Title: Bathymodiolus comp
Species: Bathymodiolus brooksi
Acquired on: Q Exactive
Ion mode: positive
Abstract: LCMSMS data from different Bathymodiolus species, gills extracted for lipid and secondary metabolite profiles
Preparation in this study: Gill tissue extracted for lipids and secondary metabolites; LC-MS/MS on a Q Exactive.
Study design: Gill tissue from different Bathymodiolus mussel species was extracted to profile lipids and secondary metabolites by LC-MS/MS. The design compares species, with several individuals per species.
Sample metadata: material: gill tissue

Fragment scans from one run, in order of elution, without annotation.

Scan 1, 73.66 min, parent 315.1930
above 70% of base peak: 254.2119
30-70%: 269.2667, 254.2481
below 10%: 270.2432, 255.2147, 240.2316, 163.0058, 144.9956, 102.9485, 90.9772

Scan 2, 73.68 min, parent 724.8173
above 70% of base peak: 482.7534, 468.7388, 90.9772
30-70%: 576.7044, 504.7780, 454.7229, 226.9511, 216.9224, 158.9639, 80.9484

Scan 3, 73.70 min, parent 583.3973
above 70% of base peak: 583.3964
10-30%: 226.9518, 158.9643, 90.9771
below 10%: 515.2607, 243.9414, 216.9216, 101.0597, 82.9455, 80.9484

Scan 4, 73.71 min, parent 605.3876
above 70% of base peak: 605.3874
10-30%: 216.9226
below 10%: 226.9512, 206.8939, 158.9641, 128.9537, 90.9773, 80.9484, 62.9824, 57.0707

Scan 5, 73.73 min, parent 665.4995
above 70% of base peak: 558.4857, 148.0133
30-70%: 540.4751
10-30%: 559.4883, 130.0029, 90.9770
below 10%: 541.4784, 226.9512, 216.9226, 158.9641

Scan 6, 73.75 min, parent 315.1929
above 70% of base peak: 254.2120
30-70%: 269.2666, 254.2482
below 10%: 270.2430, 268.2634, 255.2145, 240.2322, 163.0056, 102.9484, 90.9771

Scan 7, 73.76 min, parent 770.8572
above 70% of base peak: 482.7548, 226.9516
30-70%: 496.7701, 184.0735, 90.9771
10-30%: 572.8203, 468.7380, 216.9228, 158.9642, 80.9485

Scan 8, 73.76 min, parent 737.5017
above 70% of base peak: 737.5024
10-30%: 90.9771
below 10%: 596.4759, 226.9519, 216.9243, 164.0093, 158.9644, 120.9666, 95.0864, 80.9485

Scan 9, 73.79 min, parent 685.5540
above 70% of base peak: 685.5532, 226.9515
30-70%: 255.0831, 243.0824, 218.9197, 216.9226, 193.0674, 158.9638, 90.9771, 80.9483

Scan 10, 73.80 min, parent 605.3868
above 70% of base peak: 605.3877
10-30%: 216.9230
below 10%: 573.4590, 245.8550, 226.9516, 206.8943, 158.9641, 128.9534, 90.9772, 80.9484

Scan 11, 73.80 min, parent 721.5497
above 70% of base peak: 90.9771
30-70%: 653.5624
10-30%: 614.5487, 596.5370, 226.9515, 158.9644, 148.0132, 80.9483
below 10%: 703.4738, 216.9235

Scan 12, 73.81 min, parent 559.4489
above 70% of base peak: 559.4476, 226.9517, 218.9200, 158.9643, 90.9771
30-70%: 82.9454, 59.0499
10-30%: 439.3400, 117.0912, 80.9485

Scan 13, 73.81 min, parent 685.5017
above 70% of base peak: 226.9515, 216.9224, 193.0672, 90.9772
30-70%: 257.0987, 255.0832, 243.0834, 218.9198, 158.9638, 80.9483

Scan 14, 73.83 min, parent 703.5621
above 70% of base peak: 226.9514
30-70%: 90.9771
10-30%: 216.9228, 158.9640
below 10%: 703.5610, 80.9484

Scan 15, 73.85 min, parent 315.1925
above 70% of base peak: 254.2118
30-70%: 269.2669, 254.2480
10-30%: 163.0057
below 10%: 270.2425, 255.2148, 255.1558, 240.2322, 102.9486, 62.9826

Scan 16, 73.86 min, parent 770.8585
above 70% of base peak: 482.7540, 226.9513
30-70%: 496.7698, 184.0733, 90.9771
10-30%: 516.7536, 468.7379, 216.9226, 158.9639, 80.9485

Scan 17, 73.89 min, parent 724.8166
above 70% of base peak: 482.7553, 468.7384, 90.9771
30-70%: 576.7050, 562.6934, 454.7233, 226.9514, 216.9227, 158.9639, 80.9485

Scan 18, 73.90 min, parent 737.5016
above 70% of base peak: 737.5046
10-30%: 226.9511, 90.9771
below 10%: 596.4786, 595.4708, 216.9222, 164.0095, 158.9637, 120.9668, 80.9487

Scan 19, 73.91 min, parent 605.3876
above 70% of base peak: 605.3873
10-30%: 216.9229
below 10%: 423.8845, 226.9522, 206.8936, 158.9641, 128.9536, 90.9771, 80.9484, 57.0706

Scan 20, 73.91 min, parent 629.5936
above 70% of base peak: 268.2635, 240.2321
30-70%: 301.2850, 226.9514, 158.9639, 90.9771
10-30%: 629.5898, 329.3160, 301.1411, 80.9484

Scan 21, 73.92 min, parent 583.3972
above 70% of base peak: 583.3973
10-30%: 515.2616, 90.9771
below 10%: 395.9002, 243.9418, 226.9511, 216.9234, 158.9640, 107.9672, 80.9484

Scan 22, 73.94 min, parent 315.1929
above 70% of base peak: 254.2118
30-70%: 269.2668, 254.2481
below 10%: 270.2429, 255.1568, 240.2320, 163.0055, 102.9487, 90.9772, 62.9826

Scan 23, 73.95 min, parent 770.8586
above 70% of base peak: 226.9515
30-70%: 496.7708, 482.7539, 90.9771
10-30%: 572.8192, 468.7386, 216.9224, 184.0733, 158.9638, 80.9483

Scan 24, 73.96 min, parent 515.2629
above 70% of base peak: 515.2626
10-30%: 90.9771
below 10%: 447.2938, 412.7606, 398.7477, 311.1244, 226.9517, 158.9641, 80.9484, 59.0500

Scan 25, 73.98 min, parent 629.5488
above 70% of base peak: 268.2635, 240.2321
30-70%: 629.5539, 301.2851, 226.9516, 90.9771
10-30%: 329.3156, 301.1410, 158.9639, 80.9485

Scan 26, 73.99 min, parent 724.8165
above 70% of base peak: 482.7526, 468.7378, 90.9770
30-70%: 576.7053, 504.7746, 454.7210, 226.9515, 216.9232, 158.9642
10-30%: 562.6894

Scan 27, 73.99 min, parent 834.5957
above 70% of base peak: 146.9817
30-70%: 651.5314, 226.9515, 158.9639, 90.9771, 86.0969
10-30%: 629.5489, 216.9225, 80.9483
below 10%: 218.9191

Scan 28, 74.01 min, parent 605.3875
above 70% of base peak: 605.3878
10-30%: 216.9223
below 10%: 545.3638, 543.7045, 226.9509, 206.8938, 158.9644, 90.9770, 82.9451, 80.9484

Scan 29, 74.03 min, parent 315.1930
above 70% of base peak: 254.2117
30-70%: 269.2668, 254.2480
below 10%: 270.2428, 255.2139, 255.1572, 240.2324, 163.0055, 102.9486, 90.9772

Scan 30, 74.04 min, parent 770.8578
above 70% of base peak: 482.7535, 226.9514
30-70%: 496.7703, 184.0734, 90.9771
10-30%: 572.8224, 468.7373, 216.9231, 158.9640, 80.9485
